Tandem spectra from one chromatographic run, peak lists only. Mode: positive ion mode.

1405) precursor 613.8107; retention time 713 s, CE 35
531.9390, 1.000
357.2233, 0.898
568.0688, 0.809
521.5276, 0.726
391.1672, 0.704
455.4250, 0.515
371.2834, 0.459
358.3787, 0.458
474.6832, 0.452
586.1824, 0.375
575.1159, 0.367
490.7870, 0.366
570.6266, 0.353
578.2097, 0.324
596.0140, 0.312
396.9370, 0.270

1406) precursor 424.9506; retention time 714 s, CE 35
407.1901, 1.000
286.0994, 0.275
406.0728, 0.252
215.2665, 0.242
361.3875, 0.224
285.2239, 0.197
217.1900, 0.142
383.4131, 0.139
369.1488, 0.105
232.9775, 0.079
317.2308, 0.079
396.9566, 0.078
359.7372, 0.065

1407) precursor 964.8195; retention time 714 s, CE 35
726.1613, 1.000
785.6457, 0.939
921.6095, 0.897
946.2136, 0.645

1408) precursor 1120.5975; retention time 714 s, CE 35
1067.4624, 1.000
990.0759, 0.348
475.5782, 0.199

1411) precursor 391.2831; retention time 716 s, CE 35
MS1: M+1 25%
279.9631, 1.000
279.0313, 0.982
148.9527, 0.614
149.9448, 0.601
166.9177, 0.359
374.2998, 0.253
168.0424, 0.172
253.1530, 0.170
350.7719, 0.155
333.0135, 0.125
338.9454, 0.107
342.7177, 0.104
381.8930, 0.062
335.3461, 0.059
374.9876, 0.053
349.7718, 0.044

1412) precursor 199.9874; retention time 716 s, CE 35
158.8837, 1.000

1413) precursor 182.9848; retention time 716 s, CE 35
141.9172, 1.000

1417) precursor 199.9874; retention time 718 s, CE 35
158.8863, 1.000

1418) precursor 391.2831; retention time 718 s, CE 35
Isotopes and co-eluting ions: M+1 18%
148.9173, 1.000
167.0042, 0.741
150.0536, 0.581
279.3374, 0.503
167.9381, 0.280
261.8203, 0.200
280.2286, 0.186
346.0718, 0.173
374.9362, 0.172
259.7867, 0.151
260.7216, 0.097
256.8405, 0.074
373.9694, 0.073
293.3520, 0.071
258.2823, 0.061
356.3415, 0.055

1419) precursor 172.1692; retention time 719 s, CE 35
130.9223, 1.000
154.1163, 0.526
148.9615, 0.075
162.8064, 0.069

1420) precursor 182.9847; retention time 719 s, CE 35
141.9397, 1.000

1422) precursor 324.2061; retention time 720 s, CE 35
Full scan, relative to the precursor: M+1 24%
268.2095, 1.000

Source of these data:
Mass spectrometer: LTQ-FT (Thermo Fisher Scientific)
Run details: blank injection
Project: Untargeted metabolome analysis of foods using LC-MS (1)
